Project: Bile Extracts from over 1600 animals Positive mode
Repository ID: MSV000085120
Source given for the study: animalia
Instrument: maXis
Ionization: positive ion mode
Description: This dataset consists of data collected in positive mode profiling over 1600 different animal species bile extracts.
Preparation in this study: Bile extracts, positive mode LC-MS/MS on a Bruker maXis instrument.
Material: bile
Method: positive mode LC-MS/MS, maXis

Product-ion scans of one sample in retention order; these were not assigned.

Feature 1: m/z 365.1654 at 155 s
363.1505, 13 | 271.1074, 11 | 252.1118, 21 | 248.1443, 9 | 245.0923, 12 | 218.0524, 8 | 212.0605, 9 | 208.0717, 10 | 207.0617, 11 | 206.1018, 34 | 194.0784, 100 | 194.0397, 10 | 187.0881, 9 | 182.1231, 29 | 164.0586, 22 | 152.0547, 8 | 138.0565, 8 | 137.0507, 8

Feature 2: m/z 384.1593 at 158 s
366.1699, 23 | 342.1251, 9 | 324.1201, 33 | 264.0990, 14 | 252.1059, 37 | 252.0676, 10 | 240.1354, 14 | 218.0786, 8 | 207.1017, 18 | 206.1033, 100 | 204.0797, 14 | 198.0893, 15 | 180.0819, 22 | 178.0702, 8 | 176.0858, 10 | 140.1453, 8 | 131.0912, 9 | 130.0867, 23

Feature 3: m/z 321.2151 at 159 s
319.1707, 8 | 275.1228, 7 | 263.1102, 15 | 261.1464, 8 | 260.1073, 9 | 192.1052, 9 | 178.1051, 8 | 172.1383, 8 | 162.0588, 8 | 157.1415, 8 | 156.1395, 100 | 152.0570, 7 | 144.1012, 13 | 141.1489, 8 | 140.1402, 35 | 138.1299, 17 | 136.0745, 11 | 112.0380, 7

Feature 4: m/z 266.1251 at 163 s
226.0744, 5 | 224.0782, 11 | 208.1091, 4 | 207.0877, 12 | 206.1008, 23 | 182.0475, 5 | 179.0721, 8 | 178.0733, 100 | 177.0709, 4 | 153.0746, 6 | 153.0476, 4 | 138.0597, 4 | 136.0791, 6 | 135.0928, 14 | 121.0822, 5 | 120.0848, 6 | 110.0715, 5 | 105.0339, 4

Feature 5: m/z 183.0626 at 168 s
157.0762, 4 | 154.1374, 3 | 153.0856, 3 | 152.0807, 11 | 140.0820, 6 | 140.0636, 8 | 139.0738, 100 | 138.0631, 6 | 136.0774, 4 | 127.0630, 3 | 126.0660, 10 | 124.0512, 64 | 106.0280, 9 | 97.0886, 4 | 97.0096, 3 | 96.0821, 4

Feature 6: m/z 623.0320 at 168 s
623.0317, 87 | 558.0165, 31 | 541.0103, 10 | 540.0052, 100 | 477.9869, 32 | 475.9957, 21 | 457.9829, 7 | 455.9896, 19 | 415.9733, 15 | 413.9762, 14 | 393.9696, 19 | 353.9578, 7 | 351.9630, 8 | 349.9549, 5 | 331.9531, 11 | 289.9432, 6 | 269.9409, 5 | 204.9754, 6

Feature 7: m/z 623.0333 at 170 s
623.0314, 100 | 558.0209, 31 | 541.0087, 10 | 540.0056, 98 | 478.9800, 7 | 477.9900, 40 | 475.9932, 23 | 457.9847, 6 | 455.9877, 19 | 416.9519, 6 | 415.9745, 14 | 413.9682, 11 | 393.9720, 20 | 353.9571, 5 | 351.9567, 7 | 333.9494, 6 | 331.9592, 10 | 289.9370, 6

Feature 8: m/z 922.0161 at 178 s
922.0157, 100 | 789.9978, 3 | 677.9919, 2 | 594.2468, 2 | 565.9674, 2 | 545.9365, 2 | 505.1757, 2 | 429.1045, 2 | 411.1673, 2 | 389.1415, 2 | 316.1124, 2 | 305.1197, 2 | 299.0983, 2 | 287.1091, 2 | 227.1123, 3 | 213.1324, 2 | 180.0588, 3 | 122.0619, 2

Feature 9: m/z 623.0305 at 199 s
623.0299, 99 | 559.0185, 5 | 558.0186, 33 | 541.0052, 11 | 540.0065, 100 | 478.9926, 6 | 477.9894, 39 | 475.9904, 23 | 457.9826, 7 | 455.9842, 20 | 415.9683, 14 | 413.9782, 15 | 393.9686, 22 | 353.9564, 8 | 351.9589, 9 | 333.9492, 5 | 331.9516, 13 | 289.9404, 7

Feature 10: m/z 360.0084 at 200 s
358.1700, 11 | 358.0851, 10 | 357.2418, 12 | 357.0681, 20 | 339.2176, 13 | 331.0799, 11 | 302.1077, 10 | 276.1201, 12 | 256.1016, 18 | 256.0560, 14 | 255.0968, 16 | 240.0513, 13 | 228.0967, 10 | 227.1027, 21 | 226.0984, 100 | 212.0811, 30 | 201.1219, 13 | 181.1014, 14

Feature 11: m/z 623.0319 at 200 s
623.0326, 98 | 558.0178, 35 | 541.0061, 11 | 540.0070, 100 | 477.9886, 40 | 475.9932, 21 | 455.9870, 18 | 415.9729, 16 | 413.9765, 16 | 393.9702, 22 | 353.9546, 6 | 351.9608, 11 | 331.9545, 12 | 329.9558, 6 | 291.9385, 6 | 289.9459, 9 | 287.9497, 6 | 125.9918, 7

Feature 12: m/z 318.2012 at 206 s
318.2002, 49 | 302.1011, 18 | 285.1263, 13 | 283.1039, 15 | 256.0979, 66 | 255.1129, 70 | 247.1296, 15 | 241.1003, 15 | 234.1330, 13 | 227.1159, 20 | 227.0880, 11 | 217.1316, 12 | 216.1215, 100 | 212.1007, 13 | 210.0944, 10 | 198.1142, 15 | 162.0532, 13 | 156.1515, 10

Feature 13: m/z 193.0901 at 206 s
182.0961, 12 | 180.1126, 11 | 175.1232, 13 | 170.0919, 36 | 166.1296, 16 | 166.0937, 11 | 164.0776, 12 | 156.0751, 10 | 153.0673, 11 | 139.1205, 27 | 136.0722, 15 | 135.0443, 38 | 134.0670, 13 | 129.1022, 15 | 114.0708, 12 | 112.0986, 13 | 110.0714, 100 | 107.0488, 14

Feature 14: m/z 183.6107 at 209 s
170.0588, 4 | 168.0895, 5 | 166.0959, 5 | 164.0740, 10 | 163.0879, 4 | 161.0671, 4 | 159.0896, 4 | 156.0777, 26 | 153.0585, 4 | 152.0636, 4 | 151.0893, 4 | 141.0975, 5 | 136.0789, 8 | 114.0608, 4 | 112.0802, 4 | 111.0748, 9 | 110.0717, 100 | 97.0315, 4

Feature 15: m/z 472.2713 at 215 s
463.2185, 24 | 451.2220, 31 | 385.2121, 17 | 373.2070, 40 | 255.1393, 22 | 227.1002, 15 | 225.1283, 15 | 216.1283, 18 | 213.1597, 24 | 213.1202, 15 | 212.1272, 21 | 211.1086, 15 | 199.1077, 32 | 198.1176, 14 | 197.1249, 35 | 185.1649, 67 | 170.1347, 14 | 169.1350, 100

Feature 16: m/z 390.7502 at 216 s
389.1790, 42 | 373.2070, 83 | 372.2234, 100 | 337.1855, 24 | 317.1595, 25 | 275.1710, 31 | 258.1444, 53 | 257.1616, 24 | 249.1670, 22 | 227.0995, 22 | 226.1191, 40 | 199.1080, 37 | 197.1304, 22 | 197.0819, 34 | 186.1705, 22 | 185.1625, 71 | 169.1356, 51 | 129.1017, 25

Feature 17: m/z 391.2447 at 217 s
389.1833, 19 | 375.2061, 7 | 374.2108, 18 | 373.2068, 100 | 372.2240, 11 | 276.1525, 29 | 259.1437, 8 | 258.1453, 28 | 245.1143, 11 | 240.1285, 8 | 227.1037, 31 | 213.1585, 9 | 199.1071, 32 | 197.1298, 15 | 185.1640, 50 | 169.1356, 40 | 147.1140, 20 | 129.1005, 9

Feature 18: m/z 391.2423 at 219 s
389.1766, 100 | 374.2090, 15 | 373.2091, 62 | 347.1412, 7 | 331.1683, 18 | 285.1251, 6 | 276.1500, 15 | 271.1075, 10 | 258.1472, 10 | 243.1175, 7 | 227.1015, 27 | 213.1598, 9 | 199.1076, 30 | 197.1282, 13 | 185.1651, 34 | 169.1343, 22 | 147.1149, 17 | 129.1008, 11

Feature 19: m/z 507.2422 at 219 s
507.2390, 100 | 450.2385, 8 | 449.2358, 39 | 391.2085, 6 | 357.1785, 6 | 333.1512, 5 | 328.1728, 3 | 275.1128, 5 | 269.1512, 4 | 267.1129, 3 | 235.1138, 5 | 230.1406, 4 | 213.1238, 11 | 212.1342, 5 | 198.1146, 4 | 184.0719, 3 | 181.0958, 4 | 167.0776, 5

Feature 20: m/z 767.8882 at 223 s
731.3835, 5 | 498.2971, 5 | 480.2771, 12 | 463.2615, 8 | 462.2685, 33 | 435.2189, 5 | 434.1992, 13 | 406.2166, 6 | 360.1890, 6 | 323.1657, 5 | 300.1615, 6 | 298.1685, 6 | 240.1375, 12 | 226.1184, 24 | 226.0887, 7 | 214.1270, 14 | 213.1257, 100 | 209.0803, 6

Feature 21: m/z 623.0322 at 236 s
623.0311, 100 | 558.0165, 37 | 541.0074, 12 | 540.0052, 97 | 478.9848, 5 | 477.9868, 36 | 475.9935, 22 | 457.9837, 7 | 455.9877, 22 | 415.9720, 13 | 413.9777, 16 | 393.9685, 23 | 373.9633, 4 | 353.9587, 5 | 351.9592, 10 | 331.9530, 11 | 289.9434, 7 | 269.9381, 5

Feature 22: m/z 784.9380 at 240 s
540.2875, 10 | 539.2863, 28 | 538.2804, 97 | 521.2748, 8 | 520.2680, 20 | 516.2989, 8 | 502.2575, 11 | 499.2867, 8 | 498.2883, 25 | 481.2824, 9 | 480.2764, 40 | 464.2697, 8 | 463.2716, 30 | 462.2665, 100 | 413.2700, 10 | 338.2473, 4 | 337.2520, 17 | 184.0746, 6

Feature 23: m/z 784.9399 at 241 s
540.2800, 9 | 539.2841, 28 | 538.2794, 100 | 520.2614, 16 | 516.2964, 8 | 502.2596, 10 | 499.2837, 6 | 498.2863, 18 | 481.2807, 11 | 480.2763, 34 | 464.2651, 9 | 463.2689, 25 | 462.2660, 91 | 413.2669, 7 | 395.2584, 5 | 337.2504, 14 | 319.2430, 5 | 184.0733, 8

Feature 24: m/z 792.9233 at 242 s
554.2516, 5 | 538.2789, 10 | 518.2323, 5 | 516.2893, 3 | 500.2134, 14 | 499.2902, 4 | 498.2903, 13 | 481.2769, 9 | 480.2744, 30 | 464.2700, 13 | 463.2674, 28 | 462.2664, 100 | 338.2538, 9 | 337.2526, 19 | 319.2425, 5 | 117.0536, 3

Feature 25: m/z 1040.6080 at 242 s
1033.5942, 23 | 1032.5968, 49 | 1031.5952, 74 | 539.2813, 23 | 538.2804, 77 | 533.3235, 8 | 518.3043, 8 | 517.3009, 21 | 516.2987, 69 | 500.2915, 13 | 499.2931, 31 | 498.2870, 100 | 482.2793, 12 | 481.2823, 23 | 480.2765, 73 | 464.2635, 11 | 463.2708, 26 | 462.2669, 78

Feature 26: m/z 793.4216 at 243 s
555.2487, 3 | 554.2387, 5 | 538.2808, 14 | 518.2211, 5 | 516.2941, 4 | 500.2134, 11 | 499.2753, 4 | 498.2836, 15 | 482.2736, 3 | 481.2806, 13 | 480.2754, 30 | 464.2720, 9 | 463.2699, 32 | 462.2662, 100 | 338.2584, 4 | 337.2513, 24

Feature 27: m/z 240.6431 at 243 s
237.1629, 10 | 227.1800, 14 | 213.1641, 9 | 211.1484, 14 | 209.1324, 9 | 201.1602, 10 | 199.1485, 17 | 195.1170, 8 | 185.1358, 9 | 171.1158, 9 | 169.0999, 15 | 159.1183, 11 | 157.0982, 15 | 145.0979, 10 | 143.0823, 10 | 126.0217, 100 | 108.0132, 13 | 105.0705, 8

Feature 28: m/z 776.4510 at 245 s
517.2996, 3 | 516.2974, 11 | 499.2895, 9 | 498.2865, 27 | 482.2783, 4 | 481.2793, 13 | 480.2763, 43 | 464.2669, 9 | 463.2690, 30 | 462.2655, 100 | 338.2534, 4 | 337.2510, 16

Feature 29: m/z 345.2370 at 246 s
257.1934, 4 | 242.0797, 3 | 187.1504, 5 | 186.1448, 29 | 186.1113, 5 | 158.1224, 3 | 145.1090, 4 | 144.1016, 100 | 98.0936, 14

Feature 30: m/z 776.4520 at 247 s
517.3016, 3 | 516.2972, 10 | 500.2871, 3 | 499.2906, 8 | 498.2867, 27 | 482.2780, 4 | 481.2794, 14 | 480.2758, 43 | 464.2685, 9 | 463.2693, 30 | 462.2655, 100 | 338.2527, 5 | 337.2516, 17 | 319.2401, 3

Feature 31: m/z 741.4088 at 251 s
584.3269, 16 | 583.3201, 33 | 506.2362, 25 | 505.2275, 100 | 462.2683, 29 | 455.2581, 16 | 396.2661, 13 | 395.2680, 53 | 340.1867, 22 | 337.2466, 14 | 296.1955, 93 | 280.1435, 16 | 279.1373, 63 | 227.0998, 31 | 198.1351, 13 | 197.1293, 47 | 184.0723, 15 | 166.0549, 62

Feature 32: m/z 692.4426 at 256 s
639.3918, 6 | 597.3539, 10 | 462.2695, 13 | 337.2436, 8 | 327.1994, 16 | 233.1376, 6 | 224.0638, 7 | 221.1378, 7 | 192.0582, 6 | 183.1462, 7 | 177.1092, 10 | 175.0933, 15 | 157.0806, 6 | 133.0910, 11 | 131.0718, 6 | 117.0560, 100 | 117.0293, 13 | 103.0385, 7

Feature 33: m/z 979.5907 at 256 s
516.2988, 7 | 499.2961, 6 | 498.2889, 15 | 481.2800, 11 | 480.2783, 36 | 465.3024, 6 | 464.2957, 21 | 463.2695, 30 | 462.2652, 100 | 447.2925, 8 | 446.2876, 31 | 429.2797, 4 | 428.2783, 16 | 410.2682, 7 | 338.2571, 4 | 337.2491, 15 | 335.2353, 8 | 319.2405, 4

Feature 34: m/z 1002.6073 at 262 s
500.3022, 3 | 483.2950, 5 | 482.2917, 16 | 466.2827, 10 | 465.2849, 34 | 464.2817, 100

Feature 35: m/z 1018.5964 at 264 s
965.5084, 3 | 523.2885, 3 | 522.2870, 12 | 516.2980, 4 | 504.2719, 4 | 500.3021, 5 | 498.2880, 9 | 483.2933, 5 | 482.2923, 18 | 481.2799, 5 | 480.2773, 19 | 466.2831, 10 | 465.2837, 28 | 464.2801, 100 | 463.2703, 12 | 462.2661, 40 | 337.2513, 5

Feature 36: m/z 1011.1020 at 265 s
1000.6122, 5 | 999.5990, 8 | 524.2844, 4 | 523.2886, 11 | 522.2842, 42 | 516.2974, 8 | 501.3074, 6 | 500.3031, 18 | 498.2871, 11 | 484.2982, 5 | 483.2964, 13 | 482.2916, 42 | 480.2783, 12 | 466.2816, 9 | 465.2827, 29 | 464.2815, 100 | 463.2677, 4 | 462.2654, 15

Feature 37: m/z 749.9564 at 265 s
483.2956, 4 | 482.2927, 11 | 466.2812, 9 | 465.2845, 30 | 464.2815, 100 | 339.2697, 3

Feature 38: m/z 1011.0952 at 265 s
1000.6125, 5 | 999.6034, 8 | 524.2885, 4 | 523.2898, 13 | 522.2863, 43 | 516.3002, 8 | 504.2740, 4 | 501.3032, 5 | 500.3024, 18 | 498.2849, 13 | 484.2960, 4 | 483.2946, 14 | 482.2930, 44 | 480.2769, 12 | 466.2834, 9 | 465.2849, 27 | 464.2812, 100 | 462.2663, 14

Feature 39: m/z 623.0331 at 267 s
623.0316, 99 | 559.0231, 5 | 558.0167, 32 | 541.0087, 11 | 540.0063, 100 | 478.9859, 5 | 477.9901, 39 | 475.9939, 23 | 457.9857, 6 | 455.9868, 21 | 415.9721, 13 | 413.9763, 14 | 393.9704, 22 | 351.9604, 9 | 331.9521, 10 | 289.9462, 7 | 287.9489, 5 | 269.9380, 4

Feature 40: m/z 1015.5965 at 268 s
965.5111, 4 | 523.2861, 8 | 522.2845, 18 | 504.2748, 5 | 500.3014, 4 | 498.2872, 10 | 486.2653, 6 | 483.2928, 4 | 482.2888, 16 | 481.2776, 4 | 480.2769, 16 | 466.2829, 8 | 465.2852, 33 | 464.2811, 100 | 463.2707, 11 | 462.2663, 36 | 339.2678, 4 | 337.2532, 5

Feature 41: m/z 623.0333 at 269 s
623.0315, 96 | 558.0164, 31 | 541.0077, 11 | 540.0062, 100 | 478.9884, 5 | 477.9900, 38 | 475.9930, 20 | 457.9840, 7 | 455.9874, 18 | 415.9717, 15 | 413.9763, 14 | 395.9646, 5 | 393.9694, 20 | 373.9624, 5 | 351.9619, 10 | 331.9538, 10 | 289.9437, 7 | 287.9494, 4

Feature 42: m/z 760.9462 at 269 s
523.2867, 11 | 522.2845, 36 | 504.2740, 15 | 487.2685, 5 | 486.2625, 14 | 483.2939, 5 | 482.2920, 14 | 480.2713, 3 | 466.2831, 8 | 465.2828, 30 | 464.2819, 100 | 462.2673, 9 | 339.2684, 3 | 184.0734, 10

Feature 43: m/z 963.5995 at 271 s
482.2925, 9 | 466.2820, 6 | 465.2885, 20 | 464.2827, 100 | 447.2911, 5 | 446.2881, 22 | 430.2887, 4 | 429.2811, 16 | 428.2781, 61 | 411.2682, 10 | 410.2673, 44 | 353.2440, 3 | 336.2385, 9 | 335.2343, 30 | 328.1913, 4

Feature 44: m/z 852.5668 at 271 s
773.4606, 11 | 756.4637, 5 | 755.4669, 10 | 482.2989, 5 | 466.2796, 7 | 465.2841, 31 | 465.2148, 3 | 464.2819, 100 | 339.2701, 5 | 208.0685, 4 | 201.1626, 4

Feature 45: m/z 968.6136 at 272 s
483.2970, 4 | 482.2918, 12 | 467.3162, 6 | 466.3081, 17 | 465.2849, 30 | 464.2810, 100 | 449.3064, 4 | 448.3033, 13 | 431.2981, 11 | 430.2928, 32 | 413.2870, 14 | 412.2822, 46 | 339.2650, 3 | 337.2524, 8

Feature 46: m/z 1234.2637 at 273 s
1001.6111, 7 | 1000.6166, 12 | 999.6046, 21 | 966.6255, 14 | 965.6185, 24 | 500.3057, 27 | 483.2902, 14 | 482.2920, 47 | 468.3154, 9 | 467.3214, 28 | 466.3159, 100 | 465.2813, 22 | 464.2845, 62 | 449.3032, 11 | 448.3014, 36 | 431.3009, 16 | 430.2941, 43 | 412.2840, 21

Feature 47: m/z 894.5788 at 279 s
482.2948, 7 | 466.2872, 13 | 465.2850, 28 | 464.2819, 100 | 339.2713, 7 | 201.1616, 3 | 117.0563, 4

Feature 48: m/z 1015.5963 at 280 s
523.2895, 7 | 522.2856, 16 | 516.2941, 5 | 504.2740, 6 | 500.2998, 9 | 498.2867, 15 | 486.2625, 5 | 483.2993, 5 | 482.2903, 17 | 481.2787, 7 | 480.2746, 23 | 466.2829, 9 | 465.2856, 29 | 464.2816, 100 | 463.2688, 20 | 462.2668, 59 | 412.2855, 4 | 337.2535, 9

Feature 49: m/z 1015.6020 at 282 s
523.2915, 4 | 522.2847, 12 | 516.2980, 6 | 504.2728, 4 | 500.3012, 15 | 499.2905, 4 | 498.2846, 16 | 483.2910, 6 | 482.2902, 18 | 481.2811, 9 | 480.2808, 25 | 466.2856, 7 | 465.2855, 27 | 464.2808, 100 | 463.2696, 16 | 462.2658, 63 | 412.2832, 5 | 337.2506, 10

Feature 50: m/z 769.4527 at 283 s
769.4565, 100 | 538.2790, 5 | 538.2360, 5 | 523.2881, 4 | 522.2895, 17 | 505.2538, 3 | 504.2679, 8 | 502.2350, 6 | 486.2713, 6 | 466.2753, 8 | 465.2872, 17 | 464.2802, 67 | 464.1821, 4 | 462.2669, 6 | 339.2671, 7 | 208.0634, 4 | 184.0760, 5 | 117.0540, 4

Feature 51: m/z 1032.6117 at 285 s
501.3072, 9 | 500.3024, 30 | 483.2950, 8 | 482.2917, 26 | 466.2836, 9 | 465.2853, 29 | 464.2816, 100 | 417.3343, 3 | 399.3262, 3

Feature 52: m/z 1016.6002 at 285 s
522.2836, 4 | 500.3015, 17 | 498.2885, 6 | 483.2942, 6 | 482.2920, 20 | 480.2820, 9 | 479.2857, 5 | 466.2883, 12 | 465.2847, 32 | 464.2823, 100 | 463.2720, 5 | 462.2629, 18 | 448.3058, 5 | 430.2915, 7 | 417.3366, 8 | 412.2820, 7 | 399.3242, 7 | 337.2531, 5

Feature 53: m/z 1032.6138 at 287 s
501.3047, 4 | 500.3022, 15 | 498.2957, 4 | 497.2925, 9 | 483.2943, 6 | 482.2924, 21 | 480.2795, 5 | 479.2817, 11 | 466.2828, 8 | 465.2855, 32 | 464.2816, 100 | 417.3355, 5 | 399.3250, 9

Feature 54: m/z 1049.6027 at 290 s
516.2983, 21 | 499.2910, 20 | 498.2926, 60 | 497.2916, 100 | 482.2903, 26 | 481.2816, 25 | 480.2784, 79 | 479.2807, 89 | 465.2834, 19 | 464.2818, 54 | 463.2709, 33 | 462.2635, 100 | 417.3365, 50 | 401.3026, 33 | 400.3313, 22 | 399.3260, 70 | 383.2950, 18 | 381.3121, 19

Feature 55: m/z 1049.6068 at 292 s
571.2629, 13 | 516.3018, 19 | 499.2899, 14 | 498.2888, 50 | 497.2936, 50 | 482.2923, 16 | 481.2824, 16 | 480.2772, 67 | 479.2805, 42 | 470.3880, 13 | 464.2833, 35 | 463.2684, 32 | 462.2673, 100 | 457.3247, 12 | 417.3375, 20 | 400.3273, 13 | 399.3229, 36 | 337.2498, 13

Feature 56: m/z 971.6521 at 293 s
533.3101, 7 | 515.3030, 11 | 498.2946, 29 | 497.2916, 89 | 481.2805, 9 | 480.2857, 28 | 479.2816, 100 | 461.2717, 9 | 418.3393, 17 | 417.3341, 55 | 404.3215, 15 | 403.3194, 54 | 400.3270, 28 | 399.3249, 90 | 386.3106, 13 | 385.3098, 42 | 382.3187, 8 | 381.3139, 24

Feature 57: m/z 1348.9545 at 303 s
900.6393, 8 | 899.6367, 14 | 451.3238, 18 | 450.3197, 63 | 434.3161, 5 | 433.3124, 28 | 432.3089, 100 | 415.3028, 18 | 414.2985, 67

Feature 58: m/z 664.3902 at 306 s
601.3569, 57 | 545.2968, 79 | 499.2865, 34 | 487.3549, 22 | 337.1981, 20 | 293.1693, 31 | 261.1835, 24 | 249.1465, 37 | 235.1228, 23 | 217.1600, 32 | 205.1208, 69 | 191.0898, 22 | 177.1146, 23 | 175.0988, 23 | 161.0959, 100 | 147.0695, 29 | 133.0883, 27 | 103.0393, 92

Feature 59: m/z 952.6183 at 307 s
467.2815, 5 | 464.2843, 6 | 451.3204, 4 | 450.3208, 17 | 449.2706, 4 | 433.3134, 8 | 432.3098, 30 | 416.3067, 5 | 415.3020, 30 | 414.2980, 100 | 339.2672, 6

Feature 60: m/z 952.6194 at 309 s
489.3134, 24 | 486.3669, 5 | 485.3631, 25 | 484.3633, 92 | 467.2823, 9 | 464.2815, 11 | 450.3150, 6 | 449.3230, 6 | 449.2734, 6 | 433.3171, 9 | 432.3123, 44 | 431.3134, 100 | 430.2971, 7 | 415.3032, 23 | 414.3007, 87 | 413.3046, 86 | 412.2841, 7 | 411.2877, 7

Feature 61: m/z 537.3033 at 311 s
537.3044, 100 | 520.3369, 4 | 484.2530, 6 | 459.3407, 4 | 457.3312, 4 | 442.3385, 6 | 441.3320, 24 | 439.3177, 3 | 421.2156, 4 | 384.3313, 3 | 383.3191, 6 | 365.3159, 3 | 227.1783, 3 | 185.0765, 6 | 184.0730, 86 | 148.0047, 6 | 125.0024, 3 | 104.1079, 10

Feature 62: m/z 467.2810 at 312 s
414.2982, 91 | 412.2805, 66 | 387.3235, 56 | 369.3184, 60 | 351.3025, 100 | 227.1797, 52 | 215.1804, 71 | 213.1639, 71 | 201.1634, 95 | 187.1469, 58 | 175.1477, 56 | 173.1293, 49 | 161.1313, 89 | 159.1176, 55 | 149.1328, 67 | 147.1176, 81 | 145.1011, 69 | 133.0999, 56

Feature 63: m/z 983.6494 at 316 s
482.2986, 14 | 481.2973, 55 | 464.2773, 8 | 463.2837, 17 | 448.2971, 7 | 432.3129, 29 | 431.3130, 87 | 430.2943, 11 | 414.3038, 41 | 413.3021, 100 | 413.2344, 8 | 412.2827, 25 | 402.3371, 16 | 401.3403, 71 | 384.3300, 8 | 383.3303, 48 | 365.3206, 18 | 337.2490, 7

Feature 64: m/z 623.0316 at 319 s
623.0318, 100 | 558.0177, 33 | 557.3654, 14 | 541.0099, 16 | 540.0057, 97 | 477.9898, 43 | 475.9927, 22 | 455.9849, 18 | 415.9724, 16 | 413.9728, 14 | 393.9685, 25 | 351.9590, 9 | 331.9535, 15 | 289.9407, 9 | 275.2005, 18 | 231.1739, 26 | 147.0796, 8 | 133.0860, 9

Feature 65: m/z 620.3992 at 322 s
558.0194, 33 | 557.3694, 20 | 541.0096, 10 | 540.0054, 100 | 477.9888, 37 | 475.9950, 20 | 455.9855, 19 | 415.9727, 11 | 413.9756, 15 | 393.9698, 17 | 351.9592, 8 | 331.9532, 14 | 289.9464, 8 | 275.2000, 34 | 231.1746, 36 | 177.1112, 10 | 147.0805, 18 | 133.0860, 21

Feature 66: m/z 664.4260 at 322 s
602.3992, 19 | 601.3978, 45 | 363.2474, 10 | 321.2002, 11 | 319.2248, 19 | 277.1826, 22 | 276.2019, 14 | 275.2006, 93 | 257.1877, 18 | 232.1767, 17 | 231.1746, 100 | 221.1391, 19 | 191.1064, 17 | 177.1131, 31 | 173.0970, 10 | 161.0964, 14 | 147.0810, 44 | 133.0866, 74

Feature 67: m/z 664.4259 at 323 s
601.3958, 36 | 363.2556, 17 | 359.2545, 12 | 321.2072, 15 | 319.2261, 29 | 277.1806, 16 | 276.2056, 19 | 275.1978, 91 | 232.1802, 27 | 231.1753, 100 | 221.1415, 15 | 188.0900, 23 | 184.0742, 21 | 177.1102, 24 | 173.0955, 13 | 161.0949, 19 | 147.0822, 58 | 133.0857, 49

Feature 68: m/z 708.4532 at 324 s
708.4502, 13 | 646.4199, 21 | 645.4105, 26 | 363.2516, 15 | 321.2136, 13 | 319.2246, 29 | 277.1836, 22 | 276.2084, 17 | 275.2015, 65 | 257.1931, 14 | 232.1778, 13 | 231.1731, 100 | 184.0714, 54 | 177.1126, 46 | 173.0974, 14 | 148.0849, 13 | 147.0810, 40 | 133.0854, 63

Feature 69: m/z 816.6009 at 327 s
301.2905, 4 | 300.2899, 20 | 283.2821, 18 | 282.2780, 100 | 264.2639, 4 | 252.2718, 5 | 184.0735, 6

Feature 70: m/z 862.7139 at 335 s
445.3282, 6 | 441.3741, 5 | 440.3720, 17 | 405.3372, 5 | 389.3310, 4 | 388.3272, 26 | 387.3235, 100 | 371.3216, 4 | 370.3172, 24 | 369.3138, 87 | 351.3038, 9 | 253.1951, 4

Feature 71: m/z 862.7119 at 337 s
445.2926, 11 | 441.3418, 5 | 440.3335, 20 | 423.3122, 6 | 406.3041, 4 | 405.2995, 15 | 403.3172, 3 | 389.2925, 4 | 388.2915, 29 | 387.2886, 100 | 385.3083, 3 | 371.2810, 3 | 370.2824, 24 | 369.2780, 92 | 351.3040, 4 | 337.2498, 5

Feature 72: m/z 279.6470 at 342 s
264.2659, 23 | 258.0412, 7 | 241.0976, 10 | 240.0989, 43 | 228.9744, 13 | 224.0683, 8 | 216.9766, 19 | 190.9634, 17 | 185.0809, 12 | 184.0743, 100 | 181.0233, 23 | 172.9531, 7 | 167.0173, 6 | 161.1338, 6 | 149.0135, 9 | 125.0017, 27 | 121.1059, 12 | 109.1052, 8

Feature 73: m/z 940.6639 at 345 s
522.3440, 6 | 521.3408, 29 | 520.3377, 100 | 502.3270, 7 | 184.0735, 36 | 104.1071, 14

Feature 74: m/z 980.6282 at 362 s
546.3493, 12 | 545.3384, 47 | 544.3367, 100 | 522.3514, 15 | 502.2861, 12 | 497.3434, 14 | 496.3388, 10 | 486.2689, 15 | 485.2625, 39 | 482.3522, 9 | 481.3080, 26 | 480.3065, 99 | 462.2990, 27 | 419.2574, 11 | 340.2924, 24 | 339.2880, 89 | 184.0726, 26 | 104.1076, 25
